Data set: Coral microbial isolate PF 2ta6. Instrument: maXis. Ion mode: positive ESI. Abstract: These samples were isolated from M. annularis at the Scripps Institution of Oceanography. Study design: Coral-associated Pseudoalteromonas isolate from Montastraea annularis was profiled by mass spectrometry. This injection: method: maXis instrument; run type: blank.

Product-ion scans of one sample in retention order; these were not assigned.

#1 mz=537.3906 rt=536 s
moz 128.9587, relInt 25
moz 152.1467, relInt 33
moz 162.9392, relInt 24
moz 190.1852, relInt 31
moz 240.1012, relInt 29
moz 295.1131, relInt 31
moz 311.2840, relInt 33
moz 361.0192, relInt 24
moz 417.0456, relInt 28
moz 497.3482, relInt 27
moz 533.6346, relInt 26
moz 535.3447, relInt 26
moz 535.4091, relInt 33
moz 537.3893, relInt 100

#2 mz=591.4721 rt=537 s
moz 95.0895, relInt 41
moz 202.1567, relInt 34
moz 252.8717, relInt 30
moz 281.2117, relInt 30
moz 282.1962, relInt 29
moz 348.2593, relInt 32
moz 357.1353, relInt 32
moz 455.6566, relInt 40
moz 521.3651, relInt 35
moz 523.2645, relInt 30
moz 525.2860, relInt 30
moz 589.4031, relInt 43
moz 589.4578, relInt 94
moz 591.4718, relInt 100

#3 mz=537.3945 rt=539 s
moz 97.1031, relInt 36
moz 109.1008, relInt 29
moz 158.9590, relInt 33
moz 183.0880, relInt 31
moz 226.9642, relInt 30
moz 249.0666, relInt 25
moz 270.3029, relInt 29
moz 351.1299, relInt 27
moz 366.8997, relInt 27
moz 419.9836, relInt 28
moz 432.3881, relInt 32
moz 505.2828, relInt 27
moz 535.3026, relInt 25
moz 537.4000, relInt 100

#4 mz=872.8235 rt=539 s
moz 201.1487, relInt 25
moz 212.1090, relInt 25
moz 226.9535, relInt 100
moz 299.0826, relInt 26
moz 305.1401, relInt 27
moz 305.1626, relInt 26
moz 317.2523, relInt 25
moz 390.2528, relInt 24
moz 430.9167, relInt 49
moz 433.0747, relInt 25
moz 519.8453, relInt 26
moz 530.1049, relInt 28
moz 610.9208, relInt 26
moz 634.8841, relInt 28

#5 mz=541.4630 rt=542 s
moz 129.0651, relInt 35
moz 184.8842, relInt 39
moz 236.1498, relInt 40
moz 322.1549, relInt 37
moz 347.2878, relInt 36
moz 388.8870, relInt 40
moz 413.3960, relInt 54
moz 462.2121, relInt 39
moz 499.4134, relInt 37
moz 533.4061, relInt 40
moz 538.4108, relInt 100
moz 539.2803, relInt 43
moz 539.4510, relInt 97
moz 541.4592, relInt 40

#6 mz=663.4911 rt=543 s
moz 120.9845, relInt 12
moz 280.9850, relInt 12
moz 283.2638, relInt 51
moz 309.2828, relInt 14
moz 310.2856, relInt 14
moz 311.2935, relInt 31
moz 320.8618, relInt 14
moz 409.2704, relInt 14
moz 510.7996, relInt 12
moz 559.3480, relInt 16
moz 592.4761, relInt 15
moz 612.4155, relInt 13
moz 661.4370, relInt 17
moz 663.4996, relInt 100

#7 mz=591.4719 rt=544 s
moz 145.1009, relInt 31
moz 252.9921, relInt 38
moz 257.0724, relInt 30
moz 309.3339, relInt 43
moz 309.3654, relInt 33
moz 311.3165, relInt 33
moz 321.2244, relInt 37
moz 509.2509, relInt 39
moz 588.0696, relInt 30
moz 588.4149, relInt 45
moz 589.3764, relInt 46
moz 589.4539, relInt 100
moz 589.5496, relInt 43
moz 591.4771, relInt 78

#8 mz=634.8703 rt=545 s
moz 90.9779, relInt 8
moz 158.9665, relInt 30
moz 220.1092, relInt 9
moz 226.9532, relInt 100
moz 233.2774, relInt 11
moz 258.1766, relInt 8
moz 283.2617, relInt 11
moz 310.3067, relInt 8
moz 311.2999, relInt 10
moz 362.9185, relInt 14
moz 362.9240, relInt 10
moz 388.8324, relInt 8
moz 512.5723, relInt 8
moz 567.4853, relInt 15

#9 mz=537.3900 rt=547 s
moz 134.0323, relInt 50
moz 136.1168, relInt 63
moz 147.0683, relInt 50
moz 161.1353, relInt 49
moz 217.0494, relInt 44
moz 266.3333, relInt 45
moz 281.0612, relInt 44
moz 415.0279, relInt 44
moz 415.0563, relInt 45
moz 498.3977, relInt 63
moz 520.4542, relInt 46
moz 525.1005, relInt 51
moz 535.3247, relInt 95
moz 537.3918, relInt 100

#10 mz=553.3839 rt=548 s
moz 158.9602, relInt 11
moz 178.8488, relInt 10
moz 233.0774, relInt 9
moz 233.9525, relInt 10
moz 264.9236, relInt 11
moz 298.3506, relInt 25
moz 299.3551, relInt 14
moz 313.1866, relInt 21
moz 403.9630, relInt 10
moz 550.6301, relInt 100
moz 551.4393, relInt 11
moz 551.4719, relInt 14
moz 551.6315, relInt 96
moz 553.3792, relInt 12

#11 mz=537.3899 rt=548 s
moz 163.1556, relInt 19
moz 178.9923, relInt 17
moz 184.8872, relInt 20
moz 217.1869, relInt 21
moz 264.2732, relInt 18
moz 281.0626, relInt 17
moz 282.2702, relInt 19
moz 298.9295, relInt 20
moz 326.9735, relInt 18
moz 433.3482, relInt 20
moz 465.2831, relInt 18
moz 534.6017, relInt 18
moz 535.3560, relInt 27
moz 537.3936, relInt 100

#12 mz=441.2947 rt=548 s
moz 103.9584, relInt 81
moz 132.0415, relInt 63
moz 174.0837, relInt 78
moz 175.9989, relInt 70
moz 242.2730, relInt 89
moz 253.0998, relInt 93
moz 283.1629, relInt 63
moz 315.1490, relInt 67
moz 315.1773, relInt 100
moz 371.1554, relInt 94
moz 380.4099, relInt 56
moz 438.2257, relInt 56
moz 439.3003, relInt 59
moz 439.4879, relInt 78

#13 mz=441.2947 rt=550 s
moz 140.1076, relInt 71
moz 183.0208, relInt 61
moz 241.1352, relInt 47
moz 283.2563, relInt 45
moz 287.1145, relInt 43
moz 310.2614, relInt 52
moz 324.3538, relInt 62
moz 334.3164, relInt 44
moz 373.1728, relInt 54
moz 375.1112, relInt 43
moz 382.2655, relInt 46
moz 421.1908, relInt 47
moz 439.2518, relInt 100
moz 441.2964, relInt 69

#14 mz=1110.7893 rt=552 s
moz 158.9672, relInt 25
moz 162.0223, relInt 20
moz 226.9531, relInt 100
moz 268.9842, relInt 18
moz 293.1023, relInt 20
moz 362.9191, relInt 46
moz 366.9040, relInt 20
moz 430.9153, relInt 45
moz 462.2983, relInt 20
moz 498.8972, relInt 39
moz 566.9033, relInt 21
moz 591.4643, relInt 43
moz 592.4740, relInt 37
moz 634.8921, relInt 37

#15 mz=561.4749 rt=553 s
moz 172.1196, relInt 84
moz 186.1026, relInt 71
moz 196.1935, relInt 68
moz 232.9339, relInt 81
moz 265.1718, relInt 87
moz 277.1781, relInt 97
moz 312.3693, relInt 68
moz 487.2460, relInt 68
moz 491.7419, relInt 73
moz 517.3452, relInt 69
moz 558.4968, relInt 73
moz 559.1172, relInt 100
moz 559.2723, relInt 68
moz 559.5143, relInt 76

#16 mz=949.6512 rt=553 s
moz 131.0901, relInt 33
moz 221.1750, relInt 32
moz 226.9509, relInt 100
moz 268.8498, relInt 31
moz 277.1483, relInt 27
moz 362.9300, relInt 27
moz 474.8391, relInt 28
moz 515.2127, relInt 33
moz 546.3322, relInt 28
moz 588.2084, relInt 33
moz 674.3258, relInt 31
moz 674.8474, relInt 28
moz 879.5623, relInt 31
moz 925.2772, relInt 28

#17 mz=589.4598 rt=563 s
moz 144.0970, relInt 26
moz 155.9679, relInt 25
moz 158.9606, relInt 36
moz 184.9199, relInt 27
moz 195.1235, relInt 30
moz 211.1493, relInt 26
moz 282.2806, relInt 33
moz 385.1252, relInt 27
moz 405.2430, relInt 28
moz 476.3326, relInt 30
moz 587.3635, relInt 28
moz 587.4258, relInt 60
moz 587.5458, relInt 67
moz 589.4624, relInt 100

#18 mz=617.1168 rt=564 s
moz 166.0789, relInt 12
moz 172.1109, relInt 13
moz 207.0343, relInt 14
moz 287.0064, relInt 13
moz 315.1096, relInt 15
moz 613.4796, relInt 15
moz 614.0306, relInt 13
moz 614.4952, relInt 17
moz 614.7157, relInt 14
moz 615.0854, relInt 14
moz 615.1417, relInt 13
moz 615.4991, relInt 13
moz 615.5746, relInt 35
moz 617.1176, relInt 100

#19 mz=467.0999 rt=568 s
moz 173.1353, relInt 19
moz 226.9556, relInt 24
moz 232.7616, relInt 21
moz 235.0210, relInt 18
moz 250.1130, relInt 19
moz 264.1213, relInt 19
moz 329.1049, relInt 17
moz 329.1848, relInt 18
moz 330.1957, relInt 17
moz 393.3864, relInt 18
moz 464.4213, relInt 17
moz 465.1544, relInt 18
moz 465.2343, relInt 20
moz 467.1007, relInt 100

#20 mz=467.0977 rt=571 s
moz 148.8494, relInt 14
moz 158.9634, relInt 17
moz 195.0065, relInt 15
moz 203.1080, relInt 19
moz 228.9549, relInt 16
moz 234.0312, relInt 15
moz 259.1297, relInt 22
moz 329.2496, relInt 17
moz 351.1638, relInt 18
moz 379.2007, relInt 16
moz 464.4126, relInt 16
moz 465.1542, relInt 17
moz 465.2330, relInt 20
moz 467.1018, relInt 100

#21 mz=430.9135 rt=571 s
moz 91.9001, relInt 39
moz 158.9632, relInt 75
moz 179.1173, relInt 51
moz 226.9530, relInt 100
moz 227.9528, relInt 49
moz 293.8005, relInt 47
moz 301.8989, relInt 46
moz 310.2402, relInt 61
moz 311.2943, relInt 84
moz 312.2908, relInt 52
moz 313.2993, relInt 39
moz 314.2988, relInt 45
moz 428.3091, relInt 40
moz 429.3797, relInt 46

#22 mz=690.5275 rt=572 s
moz 216.9185, relInt 38
moz 226.9479, relInt 60
moz 249.1422, relInt 33
moz 281.1588, relInt 39
moz 305.1760, relInt 33
moz 311.2800, relInt 33
moz 319.2071, relInt 35
moz 351.2320, relInt 38
moz 437.2146, relInt 35
moz 525.3580, relInt 32
moz 668.4694, relInt 34
moz 686.4296, relInt 57
moz 687.4435, relInt 100
moz 688.5396, relInt 35

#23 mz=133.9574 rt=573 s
moz 106.0700, relInt 24
moz 107.0750, relInt 40
moz 109.0053, relInt 33
moz 120.0808, relInt 100
moz 121.0901, relInt 66
moz 121.1596, relInt 9

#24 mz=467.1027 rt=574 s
moz 212.9840, relInt 22
moz 226.9496, relInt 25
moz 248.0849, relInt 26
moz 259.0873, relInt 31
moz 266.2866, relInt 22
moz 277.1779, relInt 24
moz 326.1998, relInt 24
moz 329.1710, relInt 28
moz 393.2233, relInt 23
moz 409.2416, relInt 31
moz 416.6804, relInt 25
moz 464.4840, relInt 29
moz 464.7326, relInt 35
moz 467.0972, relInt 100

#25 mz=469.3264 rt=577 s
moz 129.9909, relInt 19
moz 189.0169, relInt 28
moz 218.1285, relInt 18
moz 221.8651, relInt 28
moz 268.2868, relInt 17
moz 345.1019, relInt 23
moz 379.3131, relInt 26
moz 381.4382, relInt 21
moz 429.3180, relInt 20
moz 449.2665, relInt 20
moz 467.1087, relInt 100
moz 467.2881, relInt 21
moz 467.3744, relInt 28
moz 469.3242, relInt 32

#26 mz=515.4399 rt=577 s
moz 108.0588, relInt 60
moz 135.1256, relInt 52
moz 158.9609, relInt 100
moz 171.1292, relInt 76
moz 187.1435, relInt 61
moz 188.9813, relInt 56
moz 196.9802, relInt 62
moz 243.9440, relInt 63
moz 272.2913, relInt 62
moz 306.1391, relInt 54
moz 367.9217, relInt 52
moz 449.3677, relInt 60
moz 473.2385, relInt 56
moz 488.2221, relInt 52

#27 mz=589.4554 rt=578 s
moz 110.0648, relInt 8
moz 197.0754, relInt 7
moz 282.2724, relInt 8
moz 305.2460, relInt 8
moz 312.2826, relInt 7
moz 332.8571, relInt 8
moz 419.4795, relInt 7
moz 570.6978, relInt 7
moz 571.0541, relInt 8
moz 587.4326, relInt 8
moz 587.4401, relInt 11
moz 587.5415, relInt 30
moz 587.6323, relInt 9
moz 589.4589, relInt 100

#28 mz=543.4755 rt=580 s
moz 178.9793, relInt 36
moz 188.9762, relInt 51
moz 199.1381, relInt 34
moz 203.1283, relInt 29
moz 225.1175, relInt 30
moz 226.9470, relInt 30
moz 259.1271, relInt 30
moz 282.0836, relInt 28
moz 396.2673, relInt 30
moz 455.9765, relInt 28
moz 540.0922, relInt 28
moz 540.4438, relInt 61
moz 541.1155, relInt 100
moz 541.4518, relInt 41

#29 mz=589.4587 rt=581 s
moz 132.9937, relInt 6
moz 179.0748, relInt 6
moz 208.8582, relInt 6
moz 226.9478, relInt 10
moz 262.2489, relInt 6
moz 267.2098, relInt 6
moz 281.2889, relInt 6
moz 330.9730, relInt 8
moz 386.1844, relInt 6
moz 485.4187, relInt 6
moz 586.4542, relInt 8
moz 587.4135, relInt 6
moz 587.5488, relInt 11
moz 589.4599, relInt 100

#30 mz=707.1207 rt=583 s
moz 158.9652, relInt 44
moz 226.9507, relInt 100
moz 311.2990, relInt 26
moz 447.2741, relInt 26
moz 548.3417, relInt 27
moz 551.3070, relInt 24
moz 561.3574, relInt 24
moz 639.4105, relInt 24
moz 639.4849, relInt 27
moz 662.0469, relInt 31
moz 671.9218, relInt 24
moz 704.0255, relInt 24
moz 704.5901, relInt 35
moz 705.4864, relInt 42
